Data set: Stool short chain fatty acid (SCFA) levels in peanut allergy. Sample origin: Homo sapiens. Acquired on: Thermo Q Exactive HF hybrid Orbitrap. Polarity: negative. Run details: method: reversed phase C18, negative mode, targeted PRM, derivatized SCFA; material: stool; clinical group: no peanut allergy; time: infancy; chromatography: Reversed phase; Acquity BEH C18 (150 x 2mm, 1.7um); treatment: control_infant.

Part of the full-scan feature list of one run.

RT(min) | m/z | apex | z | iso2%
4.46 | 363.8894 | 7.4e3 | - | -
4.47 | 178.9937 | 9.5e3 | - | -
4.47 | 185.0427 | 8.5e3 | - | -
4.47 | 338.8597 | 5.9e3 | - | -
4.47 | 228.9636 | 8.1e3 | - | -
4.47 | 203.0559 | 6.3e3 | - | -
4.47 | 192.8901 | 5.5e3 | - | -
4.47 | 281.8553 | 8.2e3 | - | -
4.47 | 303.9380 | 6.7e3 | - | -
4.47 | 213.8875 | 6.6e3 | - | -
4.47 | 292.8707 | 6.4e3 | - | -
4.47 | 154.9275 | 6.3e3 | - | -
4.48 | 295.9058 | 8.4e3 | - | -
4.48 | 164.0347 | 7.1e3 | - | -
4.48 | 237.8977 | 6.4e3 | - | -
4.49 | 286.9703 | 2.9e4 | - | -
4.49 | 353.8573 | 8.9e3 | - | -
4.49 | 225.0077 | 6.7e3 | - | -
4.49 | 324.9087 | 5.4e3 | - | -
4.49 | 199.8992 | 2.0e4 | - | -
4.49 | 187.9340 | 7.8e3 | - | -
4.49 | 240.9030 | 6.8e3 | - | -
4.49 | 422.9458 | 6.1e3 | - | -
4.49 | 199.0973 | 5.9e3 | - | -
4.49 | 150.9337 | 5.1e3 | - | -
4.50 | 320.9041 | 1.8e4 | - | -
4.50 | 429.8603 | 1.5e4 | - | -
4.50 | 284.9549 | 6.2e3 | - | -
4.50 | 207.9759 | 6.0e3 | - | -
4.50 | 289.0243 | 1.5e4 | - | -
4.50 | 362.9416 | 8.6e3 | - | -
4.50 | 166.9427 | 8.2e3 | - | -
4.50 | 157.8623 | 7.4e3 | - | -
4.50 | 301.8784 | 6.2e3 | - | -
4.50 | 208.9735 | 5.9e3 | - | -
4.51 | 394.0875 | 1.7e4 | - | -
4.51 | 287.9132 | 8.6e3 | - | -
4.51 | 223.9180 | 8.4e3 | - | -
4.51 | 345.8648 | 8.0e3 | - | -
4.51 | 174.9334 | 6.4e3 | - | -
4.51 | 171.9405 | 6.4e3 | - | -
4.51 | 237.0630 | 3.0e4 | - | -
4.51 | 235.9906 | 2.3e4 | - | -
4.51 | 166.0134 | 1.1e4 | - | -
4.51 | 344.9797 | 8.6e3 | - | -
4.51 | 167.8361 | 6.5e3 | - | -
4.52 | 252.8837 | 9.5e3 | - | -
4.52 | 155.0343 | 7.6e3 | - | -
4.52 | 188.9488 | 6.2e3 | - | -
4.52 | 203.8442 | 7.9e3 | - | -
4.53 | 160.8413 | 1.4e4 | - | -
4.53 | 423.8436 | 8.1e3 | - | -
4.53 | 339.9123 | 7.1e3 | - | -
4.53 | 236.9123 | 6.8e3 | - | -
4.53 | 351.9174 | 6.4e3 | - | -
4.53 | 213.8876 | 5.9e3 | - | -
4.53 | 236.1041 | 5.6e3 | - | -
4.53 | 154.9458 | 5.0e3 | - | -
4.53 | 174.9967 | 2.5e4 | - | -
4.53 | 199.8993 | 2.1e4 | - | -
4.53 | 316.9066 | 1.2e4 | - | -
4.53 | 196.9466 | 1.1e4 | - | -
4.53 | 226.9006 | 9.3e3 | - | -
4.53 | 277.9371 | 7.1e3 | - | -
4.53 | 174.8867 | 5.9e3 | - | -
4.54 | 303.9325 | 7.3e3 | - | -
4.54 | 154.9229 | 5.8e3 | - | -
4.54 | 309.8801 | 5.8e3 | - | -
4.54 | 211.9143 | 5.0e3 | - | -
4.54 | 168.9054 | 7.0e3 | - | -
4.54 | 226.9114 | 6.8e3 | - | -
4.54 | 192.9707 | 6.1e3 | - | -
4.54 | 283.9546 | 6.0e3 | - | -
4.54 | 259.9196 | 5.8e3 | - | -
4.54 | 353.8575 | 1.0e4 | - | -
4.54 | 166.0131 | 9.9e3 | - | -
4.54 | 287.9191 | 6.4e3 | - | -
4.54 | 208.9735 | 5.9e3 | - | -
4.54 | 396.1167 | 5.8e3 | - | -
4.54 | 214.9703 | 5.5e3 | - | -
4.54 | 208.9533 | 5.2e3 | - | -
4.54 | 314.8745 | 5.0e3 | - | -
4.55 | 293.0615 | 1.5e4 | - | -
4.55 | 363.8765 | 6.6e3 | - | -
4.55 | 329.8390 | 5.9e3 | - | -
4.55 | 302.8996 | 2.7e4 | - | -
4.55 | 226.8977 | 6.9e3 | - | -
4.55 | 220.9128 | 6.5e3 | - | -
4.55 | 190.9042 | 6.1e3 | - | -
4.55 | 199.0973 | 5.2e3 | - | -
4.56 | 184.9183 | 1.6e4 | - | -
4.56 | 166.9261 | 1.2e4 | - | -
4.56 | 174.0016 | 1.1e4 | - | -
4.56 | 323.9387 | 6.9e3 | - | -
4.57 | 399.9205 | 2.4e4 | - | -
4.57 | 166.9073 | 2.1e4 | - | -
4.57 | 230.7664 | 9.0e3 | - | -
4.57 | 255.9222 | 7.5e3 | - | -
4.57 | 243.0117 | 7.4e3 | - | -
4.57 | 341.9062 | 7.3e3 | - | -
